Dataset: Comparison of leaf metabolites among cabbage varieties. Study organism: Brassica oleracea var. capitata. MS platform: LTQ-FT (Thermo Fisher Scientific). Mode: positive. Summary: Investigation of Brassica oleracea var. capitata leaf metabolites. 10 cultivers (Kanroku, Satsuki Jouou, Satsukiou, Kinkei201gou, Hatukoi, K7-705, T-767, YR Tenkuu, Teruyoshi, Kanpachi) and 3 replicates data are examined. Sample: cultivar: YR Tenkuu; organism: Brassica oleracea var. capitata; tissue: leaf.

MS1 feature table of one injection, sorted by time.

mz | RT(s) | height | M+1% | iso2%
843.452 | 2242 | 9.5e3 | - | -
726.390 | 2244 | 5.5e3 | - | -
811.402 | 2246 | 3.4e4 | - | -
811.876 | 2246 | 8.2e3 | - | -
382.029 | 2249 | 2.6e4 | - | -
389.111 | 2249 | 1.3e4 | - | -
811.440 | 2249 | 6.0e3 | - | -
378.049 | 2251 | 5.1e3 | - | -
518.333 | 2253 | 2.8e4 | - | -
726.345 | 2253 | 1.4e4 | - | -
518.339 | 2253 | 1.0e4 | - | -
1104.706 | 2253 | 8.3e3 | - | -
249.201 | 2253 | 4.2e3 | - | -
381.035 | 2256 | 3.3e4 | - | -
382.029 | 2256 | 2.4e4 | - | -
308.000 | 2256 | 2.1e4 | - | -
249.206 | 2256 | 2.0e4 | - | -
341.250 | 2256 | 7.7e3 | - | -
254.089 | 2258 | 1.4e4 | - | -
376.021 | 2258 | 4.8e3 | - | -
640.285 | 2260 | 9.0e3 | - | -
382.029 | 2262 | 2.3e4 | - | -
315.093 | 2262 | 1.3e4 | - | -
541.280 | 2264 | 3.5e4 | - | -
309.997 | 2264 | 1.9e4 | - | -
599.409 | 2264 | 1.8e4 | - | -
1124.753 | 2264 | 8.2e3 | - | -
1101.766 | 2266 | 1.0e4 | - | -
253.088 | 2266 | 9.2e3 | - | -
540.938 | 2268 | 1.3e4 | - | -
223.520 | 2268 | 1.1e4 | - | -
379.044 | 2268 | 9.0e3 | - | -
610.317 | 2268 | 8.0e3 | - | -
308.000 | 2270 | 2.3e4 | - | -
493.117 | 2270 | 1.4e4 | - | -
1120.654 | 2270 | 6.7e3 | - | -
198.185 | 2272 | 8.7e3 | - | -
541.615 | 2274 | 1.2e4 | - | -
843.453 | 2276 | 9.0e3 | - | -
224.185 | 2278 | 1.1e4 | - | -
